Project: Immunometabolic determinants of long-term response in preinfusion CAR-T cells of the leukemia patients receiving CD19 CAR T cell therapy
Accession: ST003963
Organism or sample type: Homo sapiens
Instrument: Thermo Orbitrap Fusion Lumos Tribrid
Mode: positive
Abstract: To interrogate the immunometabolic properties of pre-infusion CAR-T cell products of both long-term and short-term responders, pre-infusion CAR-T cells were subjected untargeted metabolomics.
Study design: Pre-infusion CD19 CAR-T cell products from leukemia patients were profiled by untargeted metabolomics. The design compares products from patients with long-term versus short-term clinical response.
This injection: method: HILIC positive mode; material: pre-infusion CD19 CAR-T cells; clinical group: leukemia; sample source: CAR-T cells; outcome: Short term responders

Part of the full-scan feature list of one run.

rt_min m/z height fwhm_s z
3.05 227.128 8.6e4 88 -
3.05 137.059 8.5e4 3 -
3.07 422.195 8.3e4 21 -
3.08 168.113 8.5e4 3 -
3.11 130.159 6.5e5 12 -
3.11 123.080 5.9e5 3 1
3.12 151.097 4.0e5 3 -
3.12 178.109 1.9e5 7 -
3.12 217.120 1.5e5 5 -
3.12 204.124 1.5e5 3 -
3.13 112.087 4.0e5 3 -
3.13 126.103 3.4e5 4 -
3.13 186.231 1.1e5 5 -
3.13 140.082 7.6e5 3 -
3.13 122.071 7.1e5 3 -
3.13 137.082 3.0e5 8 -
3.13 76.039 2.7e5 6 -
3.13 84.056 1.4e5 6 -
3.13 202.227 1.1e5 4 -
3.13 103.050 1.0e5 4 -
3.14 89.071 9.1e4 6 -
3.14 423.271 9.0e4 30 -
3.15 114.091 7.2e5 4 -
3.15 123.080 6.9e5 4 -
3.15 788.609 9.0e4 16 -
3.16 139.123 6.0e5 37 -
3.16 121.084 1.0e5 76 -
3.17 86.079 2.4e5 17 -
3.18 137.107 2.1e5 93 -
3.18 410.374 1.5e5 13 -
3.18 139.050 1.3e5 76 -
3.18 482.405 9.1e4 18 -
3.20 140.082 5.5e5 7 -
3.20 122.071 4.4e5 6 -
3.20 167.093 1.2e5 9 -
3.20 175.098 1.1e5 4 -
3.20 148.087 1.0e5 6 -
3.20 134.071 9.9e4 4 -
3.20 204.124 9.0e4 5 -
3.20 85.040 2.0e5 6 -
